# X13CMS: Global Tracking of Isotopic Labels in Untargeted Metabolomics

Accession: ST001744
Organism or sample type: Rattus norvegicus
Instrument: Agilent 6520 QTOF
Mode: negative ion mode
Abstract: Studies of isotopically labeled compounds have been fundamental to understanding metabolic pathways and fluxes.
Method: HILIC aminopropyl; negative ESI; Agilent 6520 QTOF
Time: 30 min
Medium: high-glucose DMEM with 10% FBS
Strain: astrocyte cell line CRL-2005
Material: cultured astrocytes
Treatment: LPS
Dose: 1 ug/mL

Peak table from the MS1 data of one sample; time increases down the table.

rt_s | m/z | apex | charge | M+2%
2540 | 330.897 | 1.0e4 | 1 | 21
2540 | 348.908 | 3.0e3 | - | -
2540 | 372.857 | 2.9e3 | - | -
2540 | 191.018 | 6.8e3 | - | -
2541 | 426.885 | 2.8e3 | - | -
2542 | 88.988 | 5.6e3 | - | -
2542 | 136.980 | 2.7e3 | - | -
2548 | 112.040 | 7.8e3 | - | -
2549 | 190.016 | 7.1e3 | - | -
2554 | 292.895 | 3.0e3 | - | -
2562 | 614.140 | 9.8e3 | 1 | -
2562 | 655.101 | 4.6e3 | - | -
2562 | 316.056 | 3.5e3 | - | -
2564 | 649.093 | 7.6e3 | - | -
2564 | 306.566 | 3.2e3 | - | -
2565 | 711.109 | 2.7e3 | - | -
2567 | 731.095 | 6.6e3 | 1 | -
2572 | 635.119 | 5.0e3 | - | -
2579 | 195.905 | 2.8e3 | - | -
2582 | 195.035 | 2.4e3 | - | -
2588 | 208.933 | 5.6e3 | - | -
2588 | 210.926 | 2.8e3 | - | -
2596 | 254.957 | 2.5e3 | - | -
2597 | 136.988 | 2.5e3 | - | -
2604 | 247.040 | 4.0e3 | - | -
2609 | 136.988 | 2.6e3 | - | -
2618 | 232.969 | 5.1e3 | - | -
2623 | 362.047 | 4.2e3 | - | -
2642 | 194.935 | 5.2e3 | - | -
2644 | 232.970 | 4.7e3 | - | -
2668 | 261.067 | 2.7e3 | - | -
2672 | 232.972 | 5.2e3 | - | -
2678 | 232.969 | 4.8e3 | - | -
2685 | 194.930 | 5.2e3 | - | -
